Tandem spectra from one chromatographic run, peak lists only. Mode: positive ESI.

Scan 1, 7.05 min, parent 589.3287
587.4213, 70 | 581.3906, 54 | 579.4080, 39 | 578.9132, 75 | 556.9155, 39 | 537.3517, 39 | 510.4399, 75 | 509.4138, 47 | 509.3506, 51 | 485.3388, 44 | 469.3517, 74 | 427.3058, 49 | 413.2814, 46 | 412.3665, 47 | 400.2708, 40 | 399.2691, 53 | 350.2762, 40 | 347.3057, 39 | 329.3080, 53 | 328.2004, 42 | 320.1975, 40 | 308.7187, 39 | 295.7033, 49 | 286.2787, 40 | 285.2771, 61 | 249.1485, 39 | 238.1479, 40 | 237.0758, 44 | 221.1357, 70 | 210.1176, 42 | 156.0865, 39 | 155.0945, 40 | 142.9426, 75 | 133.0855, 100 | 131.0655, 42 | 121.1041, 40

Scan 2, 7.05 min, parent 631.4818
629.7047, 16 | 629.4704, 28 | 629.4053, 18 | 629.2344, 100 | 624.9456, 16 | 623.9217, 16 | 622.9368, 28 | 611.3982, 19 | 580.3870, 22 | 555.9025, 21 | 548.3580, 20 | 513.5817, 19 | 513.3774, 22 | 507.1951, 28 | 456.7637, 16 | 455.3372, 16 | 410.1342, 16 | 409.1263, 79 | 377.2162, 19 | 335.2046, 18 | 311.2600, 20 | 302.0585, 16 | 288.0913, 21 | 261.1081, 27 | 227.1887, 16 | 209.1069, 18 | 201.1063, 16 | 177.1161, 19 | 133.0863, 16 | 102.0687, 19

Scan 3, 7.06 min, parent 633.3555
631.4089, 85 | 630.2502, 17 | 625.4044, 15 | 614.4285, 17 | 614.3743, 14 | 553.3735, 14 | 551.3881, 14 | 529.3621, 17 | 514.3824, 67 | 513.3746, 100 | 509.3431, 20 | 490.3096, 13 | 469.3549, 20 | 424.7833, 14 | 383.3224, 15 | 340.9658, 15 | 337.0988, 18 | 311.2924, 17 | 309.2675, 17 | 306.2504, 16 | 287.1476, 14 | 283.1072, 18 | 265.0984, 16 | 264.1744, 14 | 263.1446, 15 | 245.1509, 14 | 243.1183, 23 | 239.0884, 19 | 227.1977, 13 | 221.1412, 19 | 205.1640, 14 | 199.1207, 13 | 177.1066, 15 | 166.0868, 14 | 142.9373, 53 | 133.0848, 25

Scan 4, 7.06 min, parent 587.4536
585.4802, 37 | 584.4386, 37 | 581.8933, 29 | 581.3812, 29 | 579.9162, 31 | 579.4130, 100 | 578.9088, 56 | 509.4059, 64 | 481.7931, 21 | 469.3629, 30 | 441.3103, 17 | 437.3148, 21 | 415.3300, 21 | 409.1820, 23 | 374.1873, 17 | 333.1921, 19 | 311.2511, 17 | 303.2863, 24 | 289.1678, 28 | 256.2606, 24 | 210.1144, 17 | 195.0680, 19 | 177.1143, 34 | 175.0940, 21 | 161.1164, 17 | 155.0994, 20 | 133.0865, 80 | 102.0658, 21

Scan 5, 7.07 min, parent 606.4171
606.4121, 6 | 601.4180, 8 | 600.9250, 9 | 592.9117, 6 | 592.3987, 7 | 531.3846, 19 | 528.4399, 11 | 527.7261, 6 | 527.4326, 33 | 526.4290, 100 | 511.4192, 8 | 510.4055, 15 | 509.4052, 65 | 427.2084, 6 | 395.3615, 17 | 385.1541, 7 | 365.1319, 11 | 327.2018, 8 | 282.2762, 10 | 275.2194, 5 | 274.1781, 6 | 255.1531, 5 | 243.1534, 7 | 221.1360, 6 | 194.9986, 6 | 188.0978, 6 | 172.1245, 5 | 163.0736, 11 | 145.1019, 5 | 142.0763, 5 | 135.0790, 5 | 134.1010, 5 | 133.0860, 10 | 127.0655, 6 | 121.0406, 5 | 107.0368, 5

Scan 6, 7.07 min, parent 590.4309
588.9286, 10 | 588.4251, 34 | 587.9232, 100 | 587.4241, 61 | 584.4077, 5 | 582.8842, 4 | 582.3870, 6 | 581.3890, 17 | 579.4155, 17 | 578.9097, 8 | 573.4242, 4 | 535.3810, 4 | 533.8915, 4 | 527.3973, 4 | 511.4158, 5 | 510.4062, 9 | 509.4053, 33 | 421.2381, 4 | 419.2264, 4 | 411.3546, 9 | 405.7668, 5 | 285.2838, 5 | 283.2692, 4 | 257.2693, 4 | 244.1341, 5 | 243.1472, 4 | 210.1173, 5 | 156.1063, 4 | 135.0882, 4 | 133.0839, 13 | 125.1277, 6

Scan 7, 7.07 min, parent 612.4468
609.9362, 10 | 609.4358, 11 | 534.3961, 4 | 533.3982, 12 | 532.3917, 31 | 531.3877, 100 | 395.3665, 7 | 199.1460, 5 | 133.0860, 4

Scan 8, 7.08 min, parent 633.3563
631.4077, 44 | 630.2448, 17 | 627.8215, 15 | 612.4047, 19 | 609.3826, 15 | 583.3917, 15 | 577.3685, 17 | 554.4451, 18 | 553.4290, 38 | 531.3887, 17 | 530.3767, 17 | 529.3735, 15 | 515.3837, 21 | 514.3845, 68 | 513.3748, 100 | 469.3517, 17 | 395.2343, 17 | 388.2191, 15 | 370.1408, 17 | 358.7321, 16 | 355.7372, 19 | 333.1619, 16 | 310.2926, 18 | 309.1366, 25 | 287.1501, 22 | 283.1083, 20 | 265.1061, 25 | 262.0781, 14 | 250.1631, 14 | 239.0851, 46 | 236.2066, 20 | 221.0781, 25 | 195.1790, 15 | 195.0610, 25 | 142.9359, 44 | 133.0843, 23

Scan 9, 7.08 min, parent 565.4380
563.3796, 11 | 559.8726, 14 | 559.5881, 11 | 559.3677, 18 | 558.3935, 11 | 557.8967, 34 | 557.3980, 63 | 556.8976, 100 | 548.3437, 20 | 509.9878, 12 | 487.3994, 10 | 487.3586, 22 | 482.4054, 12 | 458.7871, 15 | 421.3612, 11 | 379.2190, 19 | 372.2859, 11 | 369.2616, 12 | 327.7660, 11 | 298.1699, 10 | 295.6929, 13 | 221.1326, 20 | 193.1290, 10 | 184.0677, 11 | 177.1100, 20 | 146.0936, 12 | 134.0895, 10 | 133.0854, 32 | 127.1484, 11 | 117.0924, 16

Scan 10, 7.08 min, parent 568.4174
566.9141, 13 | 566.5051, 6 | 566.4159, 35 | 566.3544, 7 | 565.9120, 100 | 565.6063, 6 | 565.4078, 68 | 559.8774, 9 | 559.3811, 10 | 558.4035, 6 | 557.9009, 29 | 557.4000, 26 | 556.8968, 45 | 539.5174, 6 | 488.3589, 7 | 487.3686, 6 | 459.8536, 8 | 419.2287, 5 | 377.2108, 6 | 327.7660, 5 | 317.7155, 6 | 305.7461, 5 | 289.1681, 8 | 287.1726, 6 | 221.1380, 12 | 199.1235, 5 | 177.1080, 5 | 133.0863, 15 | 122.0599, 5

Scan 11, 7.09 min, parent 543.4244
541.2961, 9 | 538.3697, 9 | 537.8643, 20 | 537.3678, 22 | 535.8868, 29 | 535.3882, 100 | 534.8825, 75 | 534.4490, 9 | 507.2824, 11 | 500.9943, 10 | 491.3787, 13 | 465.3785, 11 | 439.7711, 12 | 438.3214, 9 | 421.2543, 9 | 405.1742, 10 | 345.7327, 10 | 334.1969, 9 | 295.6990, 9 | 268.2030, 10 | 254.1378, 9 | 246.1511, 11 | 243.2681, 10 | 233.1821, 9 | 177.1128, 20 | 141.1701, 9 | 133.0861, 23 | 124.0757, 9 | 117.0936, 9 | 111.0727, 23

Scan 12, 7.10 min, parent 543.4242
541.8499, 10 | 541.3272, 7 | 538.3698, 6 | 537.8613, 9 | 537.3607, 39 | 536.3879, 8 | 535.8919, 18 | 535.3864, 54 | 534.8827, 100 | 527.3640, 6 | 526.3710, 7 | 525.3773, 6 | 520.0130, 5 | 509.9968, 8 | 491.3666, 8 | 436.7768, 12 | 428.2651, 6 | 396.2832, 6 | 391.3357, 6 | 371.7856, 9 | 333.1821, 7 | 318.2036, 6 | 289.1629, 7 | 285.2781, 6 | 221.1412, 6 | 177.1144, 17 | 134.0871, 10 | 133.0859, 22 | 124.0794, 7 | 102.0687, 8

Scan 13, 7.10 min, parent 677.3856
675.4536, 17 | 675.0358, 11 | 598.4576, 21 | 597.4546, 12 | 577.4222, 41 | 573.3939, 18 | 559.4104, 11 | 558.4051, 49 | 557.4014, 100 | 548.8420, 11 | 510.2797, 11 | 469.3510, 11 | 435.2425, 13 | 402.2501, 11 | 372.7157, 11 | 365.1357, 77 | 347.1463, 13 | 342.1967, 11 | 329.8714, 11 | 327.1436, 11 | 324.3686, 11 | 287.1741, 11 | 287.1464, 24 | 281.1150, 12 | 265.1023, 21 | 243.1534, 17 | 243.1221, 12 | 243.0077, 11 | 239.0890, 37 | 225.1457, 11 | 212.1307, 13 | 193.0448, 11 | 189.9291, 12 | 151.1117, 11 | 151.0335, 15 | 117.0912, 11

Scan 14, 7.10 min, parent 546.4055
544.3970, 37 | 544.3544, 14 | 544.0643, 5 | 543.8978, 100 | 543.3964, 65 | 537.8586, 14 | 537.3614, 19 | 536.4948, 5 | 536.3836, 7 | 535.8849, 18 | 535.3841, 42 | 534.8849, 37 | 513.3752, 7 | 507.8753, 5 | 497.3209, 5 | 443.2971, 5 | 439.2667, 10 | 428.7614, 7 | 428.2692, 6 | 333.1882, 8 | 330.7485, 5 | 285.2779, 6 | 177.1152, 7 | 133.0854, 12 | 113.0574, 5 | 102.0687, 5

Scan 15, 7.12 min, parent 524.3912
522.8864, 13 | 522.3864, 44 | 522.2213, 8 | 521.8867, 90 | 521.3852, 100 | 521.2109, 20 | 516.3505, 12 | 515.8517, 36 | 515.3484, 34 | 514.3799, 11 | 513.8732, 25 | 513.3712, 44 | 512.8721, 48 | 504.8618, 5 | 464.3113, 5 | 443.2957, 5 | 417.2366, 6 | 414.7540, 8 | 406.2538, 6 | 397.2378, 6 | 285.2767, 11 | 265.1662, 5 | 239.1464, 5 | 221.1371, 8 | 177.1111, 13 | 133.0868, 22 | 117.0911, 8

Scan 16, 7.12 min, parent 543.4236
541.4117, 26 | 541.3890, 29 | 541.3045, 36 | 540.8964, 41 | 540.4521, 33 | 540.3945, 65 | 537.3535, 38 | 536.3937, 24 | 535.3886, 99 | 534.8788, 100 | 526.3848, 28 | 525.3735, 38 | 519.0344, 25 | 516.5101, 27 | 509.9967, 48 | 507.4897, 29 | 505.8569, 24 | 501.3462, 24 | 497.3251, 39 | 495.3433, 26 | 494.8417, 36 | 494.4523, 25 | 493.3716, 36 | 492.8674, 79 | 492.3700, 52 | 480.4240, 25 | 337.2717, 24 | 333.1898, 25 | 327.7625, 25 | 317.7086, 25 | 186.1235, 29 | 133.0869, 64 | 124.0869, 28

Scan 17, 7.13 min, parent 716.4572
714.5326, 8 | 714.1249, 6 | 699.4066, 5 | 641.4812, 8 | 636.4093, 5 | 621.4509, 12 | 620.4427, 56 | 619.4394, 100 | 614.5038, 5 | 601.4299, 12 | 538.8554, 5 | 533.2672, 4 | 514.3480, 5 | 504.3690, 5 | 489.3769, 5 | 469.3114, 5 | 403.2298, 5 | 377.1897, 4 | 376.6875, 5 | 365.1403, 5 | 358.1865, 5 | 353.1472, 5 | 336.8593, 7 | 335.2010, 6 | 279.1651, 4 | 277.0928, 6 | 251.1863, 4 | 241.1364, 4 | 227.1289, 5 | 204.1118, 5 | 188.1251, 5 | 187.0930, 5 | 177.0912, 5 | 174.1205, 4 | 130.0796, 5 | 122.0336, 4

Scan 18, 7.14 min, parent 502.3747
500.3721, 39 | 499.8728, 100 | 499.3730, 93 | 499.3172, 11 | 494.3380, 8 | 493.8411, 41 | 493.3380, 59 | 492.3595, 9 | 491.8601, 22 | 491.3607, 49 | 490.8585, 75 | 482.3719, 6 | 453.2916, 8 | 406.2548, 7 | 395.2279, 15 | 393.7602, 8 | 393.2469, 7 | 392.7437, 13 | 359.2540, 6 | 330.7377, 6 | 298.1666, 6 | 285.2798, 6 | 243.1540, 11 | 232.1313, 6 | 199.1225, 8 | 177.1133, 13 | 177.0879, 13 | 133.0863, 13 | 113.1315, 10

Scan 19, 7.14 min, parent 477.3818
475.8549, 5 | 472.3259, 5 | 471.8223, 15 | 471.3226, 39 | 470.3473, 6 | 469.8472, 17 | 469.3457, 62 | 468.8474, 100 | 467.8740, 4 | 461.3325, 6 | 460.8307, 5 | 460.3369, 7 | 441.3259, 9 | 437.2318, 4 | 426.3285, 7 | 417.8217, 4 | 375.1934, 5 | 373.2129, 8 | 371.2386, 4 | 370.7362, 9 | 362.2132, 9 | 349.7778, 4 | 340.2357, 4 | 339.1533, 4 | 333.1882, 4 | 285.2818, 6 | 285.2413, 4 | 239.1523, 5 | 232.1247, 9 | 231.1254, 5 | 221.1367, 4 | 214.1159, 7 | 151.1118, 4 | 133.0858, 16 | 117.0860, 5

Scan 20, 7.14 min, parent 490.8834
489.3003, 32 | 488.2957, 31 | 487.8281, 31 | 485.3511, 35 | 483.3412, 49 | 482.8369, 48 | 482.3477, 57 | 479.8040, 32 | 474.3209, 41 | 459.8496, 33 | 453.3286, 31 | 450.8037, 32 | 450.3112, 36 | 450.1836, 35 | 413.3356, 35 | 395.7295, 35 | 395.2271, 59 | 393.2575, 33 | 384.7359, 49 | 384.2356, 81 | 375.2265, 33 | 340.2100, 53 | 339.7188, 31 | 289.1553, 35 | 277.1259, 29 | 262.1297, 31 | 243.1441, 31 | 240.1125, 29 | 210.1173, 29 | 188.1006, 35 | 177.1167, 100 | 137.1271, 31 | 135.0837, 31 | 133.0903, 55 | 124.0736, 31 | 102.0687, 31

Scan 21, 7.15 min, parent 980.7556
978.5244, 20 | 975.5906, 22 | 910.0904, 21 | 897.5624, 21 | 885.5974, 33 | 884.5984, 64 | 883.5966, 100 | 879.6160, 22 | 875.6062, 21 | 778.4223, 32 | 733.3646, 35 | 680.3412, 28 | 664.3962, 22 | 658.4802, 22 | 629.4269, 23 | 616.4115, 21 | 551.3976, 21 | 476.2974, 33 | 473.3644, 22 | 406.3358, 28 | 391.2769, 24 | 386.3999, 28 | 371.1017, 21 | 368.3759, 21 | 367.3350, 22 | 313.0973, 22 | 310.2787, 23 | 307.2499, 23 | 265.1610, 23 | 221.1374, 21 | 178.0939, 22 | 171.1010, 26 | 151.0898, 22 | 143.1043, 23 | 133.0849, 28 | 105.0265, 22

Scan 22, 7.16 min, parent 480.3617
478.3577, 20 | 477.8577, 89 | 477.3574, 69 | 472.8232, 10 | 472.3294, 9 | 471.8237, 66 | 471.3239, 100 | 470.3477, 9 | 469.8503, 30 | 469.3469, 98 | 468.9023, 7 | 468.8456, 81 | 461.8385, 10 | 460.8248, 13 | 460.3354, 10 | 425.3163, 6 | 373.7148, 11 | 373.2088, 10 | 371.2320, 8 | 370.7385, 8 | 362.2238, 9 | 305.7532, 7 | 286.2148, 6 | 285.2842, 15 | 276.1565, 9 | 243.1514, 9 | 241.2535, 6 | 146.0951, 6 | 133.0855, 29

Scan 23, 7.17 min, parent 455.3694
450.3092, 6 | 449.8151, 29 | 449.3108, 41 | 448.3334, 5 | 447.8328, 16 | 447.3334, 42 | 446.8319, 100 | 438.3169, 7 | 437.2381, 5 | 417.3383, 8 | 351.7062, 4 | 351.1978, 14 | 348.7226, 7 | 340.7115, 6 | 340.2078, 6 | 330.2371, 5 | 325.2873, 4 | 298.1682, 7 | 247.1661, 4 | 232.1262, 9 | 221.1390, 4 | 177.1127, 7 | 133.0859, 7

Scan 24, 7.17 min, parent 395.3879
329.3243, 21 | 315.3023, 19 | 289.2888, 29 | 287.2743, 39 | 275.2731, 59 | 273.2548, 20 | 255.2134, 45 | 247.2410, 29 | 242.1970, 20 | 241.1965, 27 | 233.2277, 25 | 199.1502, 18 | 187.1475, 40 | 175.1484, 19 | 173.1340, 46 | 161.1342, 24 | 160.1216, 21 | 159.1158, 94 | 157.1002, 45 | 151.1479, 24 | 149.1320, 26 | 147.1158, 35 | 145.1008, 100 | 142.0795, 20 | 137.1317, 19 | 133.1014, 93 | 131.0872, 27 | 129.0694, 19 | 125.1336, 21 | 123.1153, 29 | 121.1003, 30 | 119.0850, 18 | 117.0690, 24 | 109.1000, 21 | 107.0890, 26 | 105.0695, 36

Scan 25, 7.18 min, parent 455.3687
450.3125, 10 | 449.8118, 33 | 449.3080, 69 | 448.3354, 5 | 447.8328, 11 | 447.3328, 41 | 446.8320, 100 | 439.3216, 6 | 438.3168, 4 | 436.3476, 5 | 419.3407, 5 | 418.3359, 14 | 417.3348, 15 | 413.2864, 4 | 400.3281, 6 | 377.2177, 4 | 354.3176, 4 | 352.2175, 4 | 351.2003, 10 | 349.2169, 5 | 348.7206, 11 | 340.7098, 8 | 340.2100, 15 | 333.1928, 4 | 329.1909, 4 | 285.2775, 5 | 259.2407, 4 | 253.1911, 4 | 252.1734, 5 | 243.1487, 6 | 208.1450, 4 | 196.0884, 4 | 133.0858, 18 | 112.1208, 4

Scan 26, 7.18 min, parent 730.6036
728.5067, 16 | 714.5457, 25 | 713.5447, 49 | 678.4677, 17 | 677.4595, 17 | 614.3400, 15 | 543.3644, 15 | 537.3195, 15 | 507.3676, 16 | 415.2345, 40 | 405.3276, 20 | 384.0040, 14 | 337.1037, 13 | 333.2890, 29 | 332.2699, 14 | 307.2463, 17 | 296.2936, 14 | 291.2178, 22 | 289.2336, 22 | 276.1272, 15 | 264.2391, 14 | 249.1705, 14 | 233.1754, 13 | 232.2032, 14 | 231.1978, 62 | 227.2037, 14 | 227.1215, 13 | 208.1306, 13 | 187.0930, 14 | 177.1135, 21 | 173.1519, 100 | 125.0999, 14 | 115.1131, 25 | 107.0862, 27 | 97.1050, 15 | 97.0659, 13

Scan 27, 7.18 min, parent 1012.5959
1009.5508, 15 | 995.5240, 15 | 895.4733, 15 | 873.4893, 21 | 841.4231, 12 | 801.4213, 23 | 745.3315, 16 | 673.3717, 12 | 642.3262, 14 | 641.3144, 13 | 602.3262, 13 | 601.3222, 22 | 599.2658, 16 | 577.3050, 15 | 548.2415, 12 | 495.2633, 13 | 494.3461, 12 | 473.2679, 18 | 423.1937, 17 | 383.2166, 19 | 377.1921, 38 | 345.1465, 15 | 287.2382, 13 | 273.1701, 14 | 267.1687, 11 | 255.1595, 23 | 245.1198, 12 | 203.1386, 13 | 203.0649, 11 | 202.1155, 17 | 201.1113, 74 | 181.0858, 12 | 177.0906, 100 | 156.1088, 12 | 129.0570, 34 | 111.0453, 21

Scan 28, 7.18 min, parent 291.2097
257.1609, 7 | 180.0736, 7 | 179.0709, 45 | 166.0750, 7 | 164.0673, 5 | 162.0606, 9 | 161.0603, 100 | 160.9575, 5 | 135.9770, 5 | 134.0704, 10 | 133.0660, 27 | 131.0473, 5 | 120.0562, 5 | 118.0404, 20 | 115.0597, 5 | 105.0692, 8 | 104.0574, 5 | 103.0573, 10 | 90.0461, 6

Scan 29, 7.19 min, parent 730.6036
729.0633, 28 | 728.9344, 25 | 723.9617, 25 | 714.5447, 57 | 713.5430, 80 | 711.5519, 25 | 710.5386, 22 | 691.4470, 24 | 678.4665, 30 | 677.4584, 32 | 607.3622, 21 | 518.2328, 23 | 511.7809, 25 | 465.3442, 22 | 425.9683, 24 | 415.2374, 27 | 385.2437, 21 | 378.2285, 22 | 365.3142, 22 | 311.3025, 30 | 309.2845, 20 | 296.2953, 25 | 289.2371, 33 | 251.1798, 24 | 231.1935, 54 | 227.1317, 24 | 177.1086, 20 | 175.1346, 24 | 174.1573, 35 | 173.1542, 100 | 125.0977, 32 | 121.1041, 20 | 117.0905, 24 | 115.1111, 37 | 97.1031, 35 | 96.0987, 23

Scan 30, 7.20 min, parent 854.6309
852.6500, 17 | 852.5542, 19 | 852.0459, 24 | 851.6359, 44 | 851.0181, 16 | 850.6285, 100 | 848.3068, 20 | 842.6030, 23 | 833.5361, 14 | 815.5248, 14 | 801.9498, 15 | 789.2146, 16 | 746.8263, 18 | 743.9332, 14 | 689.0912, 14 | 440.2424, 15 | 422.3282, 15 | 402.2421, 18 | 376.3440, 14 | 375.2109, 17 | 371.2394, 15 | 360.1569, 14 | 311.3035, 19 | 282.3129, 14 | 245.0699, 15 | 227.2023, 22 | 227.1198, 16 | 215.1354, 15 | 202.1282, 15 | 183.0952, 14 | 162.0591, 15 | 161.9756, 14 | 139.1107, 14 | 123.0459, 15 | 117.0666, 14 | 97.0658, 15

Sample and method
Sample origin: Homo sapiens
Instrument: maXis
Preparation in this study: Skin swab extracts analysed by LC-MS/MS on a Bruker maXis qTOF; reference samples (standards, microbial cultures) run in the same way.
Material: skin swab
Dataset: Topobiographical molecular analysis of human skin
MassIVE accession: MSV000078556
